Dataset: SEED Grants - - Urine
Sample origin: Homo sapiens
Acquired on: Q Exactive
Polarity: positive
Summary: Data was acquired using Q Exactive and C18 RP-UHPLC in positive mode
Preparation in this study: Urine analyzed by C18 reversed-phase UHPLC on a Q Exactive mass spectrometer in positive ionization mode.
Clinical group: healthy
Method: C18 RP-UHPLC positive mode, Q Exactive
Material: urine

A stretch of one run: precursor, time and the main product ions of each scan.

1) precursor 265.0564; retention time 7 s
# m/z;I(rel) [%]
61.0400;6
84.9598;17
98.9864;6
101.9866;5
102.9700;4
116.9973;7
130.0499;7
135.0080;6
144.9920;35
163.0027;100
177.9673;9
181.0129;11
205.0246;13
210.0047;5

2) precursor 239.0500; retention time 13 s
# m/z;I(rel) [%]
118.0462;4
119.0302;3
136.9962;13
143.0412;6
155.0069;15
161.0520;100
162.0530;7
177.9672;4
179.0181;52
179.0625;57
180.0192;4
180.0636;4
197.0286;67
198.0297;5

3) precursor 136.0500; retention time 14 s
# m/z;I(rel) [%]
61.0400;5
91.0543;8
100.0242;6
101.0197;6
113.0231;4
118.0348;6
118.0461;5
119.0301;100
128.0193;4
136.0479;30

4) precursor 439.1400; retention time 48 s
# m/z;I(rel) [%]
70.0653;3
114.0661;100
146.0602;4
188.0704;17
205.0972;4
211.0576;5
263.0526;11
270.0280;8

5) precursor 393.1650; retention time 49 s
# m/z;I(rel) [%]
114.0661;10
146.0600;20
149.0232;3
188.0705;100
189.0737;6
205.0971;26
218.0424;10

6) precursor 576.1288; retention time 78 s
# m/z;I(rel) [%]
192.0329;29
210.0436;100
218.0114;4
228.0542;19
236.0227;58
254.0332;99
255.0368;4
272.0435;5
327.1010;31
345.1124;5
353.0810;7
397.0704;71
398.0736;6
415.0810;28

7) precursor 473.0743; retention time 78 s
# m/z;I(rel) [%]
105.0334;12
118.0650;54
208.0054;45
225.0317;17
226.0157;12
250.0274;12
268.0410;7
325.0628;100
326.0652;8
328.0500;12
329.0521;5
341.0576;5
343.0737;19
413.0434;7

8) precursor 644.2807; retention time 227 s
# m/z;I(rel) [%]
168.1017;13
176.0705;100
177.0739;5
180.1017;50
293.1852;13
305.1849;5
352.1025;11

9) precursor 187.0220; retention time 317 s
# m/z;I(rel) [%]
56.9653;7
84.9598;100
98.9865;23
101.9860;8
102.9701;28
116.9971;31
119.9752;7
119.9969;9
120.9808;16
126.0550;6
135.0076;49
144.9919;15
163.0026;63
181.0133;9

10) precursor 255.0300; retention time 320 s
# m/z;I(rel) [%]
81.0701;5
83.0216;23
98.9864;26
116.9969;30
134.9630;14
135.0078;26
152.9737;60
159.0186;49
170.9845;49
177.0296;100
194.9957;47
195.0405;6
195.1382;5
213.0053;24

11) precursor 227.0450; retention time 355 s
# m/z;I(rel) [%]
84.9597;47
98.9865;11
101.9859;5
102.9701;10
114.0661;7
116.9970;11
117.9798;7
135.0076;16
144.9919;28
161.9695;8
162.0074;6
163.0025;100
181.0132;12
186.0184;5

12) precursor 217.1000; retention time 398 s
# m/z;I(rel) [%]
74.9312;18
98.9867;37
116.9970;43
134.9634;6
135.0079;55
135.9262;20
151.9405;28
152.9737;100
153.0185;6
153.9369;92
170.9843;90
171.9478;6
175.9897;6
176.9726;5

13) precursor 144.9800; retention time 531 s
# m/z;I(rel) [%]
62.9294;18
103.9554;10
121.9660;100
144.9820;6

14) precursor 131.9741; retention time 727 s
# m/z;I(rel) [%]
56.9652;13
68.0077;19
72.9373;36
77.0129;52
86.0180;12
87.0040;28
88.0041;100
89.0018;45
90.9475;12
97.0094;47
98.0071;22
113.9635;33
115.9638;24
131.9740;16

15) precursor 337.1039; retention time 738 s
# m/z;I(rel) [%]
116.9743;31
132.9693;69
150.9800;37
160.9642;83
178.9748;100
224.9017;56
243.8751;26
249.8964;24
252.8962;34
267.9077;20
268.8701;48
286.8811;28
295.9014;20
337.1038;70

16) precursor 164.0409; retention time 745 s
# m/z;I(rel) [%]
61.0400;10
84.9598;76
98.9866;11
102.9702;21
116.9662;9
116.9970;19
118.9674;10
119.9750;8
120.9808;9
135.0076;31
139.0293;8
139.9820;18
141.0250;100
164.0411;34
